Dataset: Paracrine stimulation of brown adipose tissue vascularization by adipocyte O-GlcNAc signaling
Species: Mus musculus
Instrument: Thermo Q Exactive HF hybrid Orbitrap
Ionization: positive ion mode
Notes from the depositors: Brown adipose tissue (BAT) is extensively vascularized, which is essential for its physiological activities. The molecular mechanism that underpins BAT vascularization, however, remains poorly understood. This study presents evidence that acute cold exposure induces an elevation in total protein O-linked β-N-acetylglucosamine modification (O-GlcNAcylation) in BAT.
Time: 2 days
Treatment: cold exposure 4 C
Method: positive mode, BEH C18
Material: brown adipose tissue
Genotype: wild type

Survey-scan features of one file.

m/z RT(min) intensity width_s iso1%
176.1284 4.33 7.5e5 9 -
125.9864 4.33 3.5e5 6 -
328.2230 4.35 4.7e5 4 17
399.1275 4.36 3.9e5 3 -
172.9772 4.37 2.4e6 3 -
167.0341 4.37 9.4e5 10 9
189.0161 4.37 6.9e5 10 9
359.0452 4.38 4.2e5 11 26
388.2541 4.38 3.8e5 3 -
172.1334 4.38 3.5e5 3 -
332.5895 4.39 1.6e6 11 25
165.0888 4.39 7.5e5 3 -
143.1069 4.39 6.0e5 3 -
283.6010 4.40 4.7e5 11 -
245.1860 4.41 1.2e6 3 14
219.1130 4.41 5.6e5 3 -
664.1723 4.41 4.7e5 11 -
373.2445 4.41 4.0e5 3 19
202.0865 4.41 3.8e5 3 -
116.9861 4.42 1.6e6 7 -
141.9588 4.43 4.3e6 6 -
143.9592 4.43 1.9e6 9 -
84.9598 4.44 3.0e6 10 -
149.9612 4.44 2.3e6 15 -
172.9772 4.44 2.2e6 6 -
194.1178 4.46 4.1e5 8 -
159.9694 4.47 1.2e6 52 -
109.1013 4.47 3.4e5 4 -
141.0888 4.50 3.6e5 4 -
183.0654 4.51 3.4e5 3 -
73.0649 4.53 3.2e6 6 -
181.9874 4.53 2.1e6 28 -
125.9864 4.53 3.5e5 12 -
172.9772 4.54 2.2e6 9 -
141.9588 4.57 4.3e6 9 -
118.0864 4.57 3.2e6 5 -
194.1178 4.57 4.0e5 8 -
143.9592 4.58 1.8e6 3 -
116.9860 4.58 1.7e6 5 -
279.1703 4.58 4.5e5 3 -
